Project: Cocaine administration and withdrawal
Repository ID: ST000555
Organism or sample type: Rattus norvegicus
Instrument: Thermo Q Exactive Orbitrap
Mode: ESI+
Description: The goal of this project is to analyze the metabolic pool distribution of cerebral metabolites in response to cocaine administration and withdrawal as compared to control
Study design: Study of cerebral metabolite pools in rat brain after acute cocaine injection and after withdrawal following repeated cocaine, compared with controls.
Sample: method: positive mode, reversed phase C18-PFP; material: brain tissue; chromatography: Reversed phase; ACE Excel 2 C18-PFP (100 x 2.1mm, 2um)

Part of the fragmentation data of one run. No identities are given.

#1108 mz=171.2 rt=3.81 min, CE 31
major: 89.1. moderate: 72.0.

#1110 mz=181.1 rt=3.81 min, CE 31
major: 133.2 134.1. moderate: 135.1 149.1. minor: 132.3 162.1 163.1.

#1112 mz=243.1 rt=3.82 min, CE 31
major: 172.1 198.1 200.1 226.0. moderate: 173.1 199.3 201.1 216.2 243.1. minor: 225.3.

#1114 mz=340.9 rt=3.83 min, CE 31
major: 171.2. moderate: 310.2. minor: 156.1 298.1 322.2 323.2.

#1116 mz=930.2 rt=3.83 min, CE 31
major: 374.0 473.1 542.2 560.2 811.9 864.3 868.9 896.6 911.8. moderate: 911.0.

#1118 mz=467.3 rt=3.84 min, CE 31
major: 450.3 458.7. moderate: 229.5 251.5 273.5 295.5. minor: 221.1 317.8 414.7 436.8.

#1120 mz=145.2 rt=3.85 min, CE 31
major: 85.1 127.0. moderate: 86.1. minor: 99.1 103.1.

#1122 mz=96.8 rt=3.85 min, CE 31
major: 55.1 69.1. moderate: 79.0.

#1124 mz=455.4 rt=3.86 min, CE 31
major: 156.1 409.3 410.3 411.4. moderate: 180.1 198.2 254.2 300.3 353.2 443.1.

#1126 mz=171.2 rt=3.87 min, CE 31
major: 89.1. moderate: 72.1 125.1 153.1. minor: 124.1 135.1 152.1.

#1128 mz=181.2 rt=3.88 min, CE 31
major: 133.1 134.1. moderate: 135.1 149.0. minor: 132.2 162.0 163.0.

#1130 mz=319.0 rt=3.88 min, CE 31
major: 272.2 300.2 301.2. moderate: 141.2 261.1 273.3 277.1 286.1 290.3 302.2.

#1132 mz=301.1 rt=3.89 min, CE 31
major: 133.1 134.2. moderate: 271.2. minor: 270.2.

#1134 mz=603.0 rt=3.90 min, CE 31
major: 301.2 302.1 303.2 584.2. moderate: 272.3 300.3 575.5 582.3 583.3 585.3.

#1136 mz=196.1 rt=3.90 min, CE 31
major: 150.1. moderate: 163.2 164.0. minor: 149.2.

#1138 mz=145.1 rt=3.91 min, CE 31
major: 85.1 127.0. moderate: 86.1 103.2.

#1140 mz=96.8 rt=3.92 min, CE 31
major: 55.0 69.2 79.1 97.1. moderate: 67.0 68.1. minor: 55.9 87.6.

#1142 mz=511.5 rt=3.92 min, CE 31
major: 494.3. moderate: 221.0 229.6 251.7 273.6 295.5 317.5 458.8 480.8 502.6.

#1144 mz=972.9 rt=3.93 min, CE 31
major: 790.3 798.7 871.7 903.4 904.4. moderate: 754.6 866.4 906.9 907.7 946.3.

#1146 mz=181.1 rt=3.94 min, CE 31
major: 133.2 134.2. moderate: 135.1 149.0. minor: 132.2 162.1 163.1.

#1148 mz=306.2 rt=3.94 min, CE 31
major: 288.2. moderate: 228.1 260.1 289.2. minor: 146.2 201.0 242.1.

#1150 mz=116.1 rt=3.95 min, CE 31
major: 70.1. moderate: 84.1.

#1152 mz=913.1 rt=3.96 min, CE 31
major: 708.5 709.3 720.4 792.2 803.3 891.1. moderate: 882.4 887.5 896.7 897.8.

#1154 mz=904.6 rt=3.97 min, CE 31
major: 316.2 720.4 776.3 889.4 890.4. moderate: 758.4 777.4 789.2 859.6 875.4.

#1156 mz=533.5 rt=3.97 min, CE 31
major: 516.4. moderate: 221.1 229.5 251.8 273.5 295.5 317.5 480.7 502.7 515.8.

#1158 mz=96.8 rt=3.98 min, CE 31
major: 55.1 69.2 79.2. minor: 96.8.

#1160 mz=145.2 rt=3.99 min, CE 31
major: 85.1 127.0. moderate: 86.2. minor: 99.1 103.2.

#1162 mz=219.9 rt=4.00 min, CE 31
major: 201.2 202.2 203.1. moderate: 126.1. minor: 173.1 176.1 177.1 187.1 191.2 192.1.

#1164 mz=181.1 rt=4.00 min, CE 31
major: 133.2 134.1. moderate: 135.1 149.0 163.1. minor: 132.3 162.1.

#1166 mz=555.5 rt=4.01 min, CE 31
major: 538.4. moderate: 221.1 229.5 251.6 273.5 295.6 317.5 502.8 524.9 537.7.
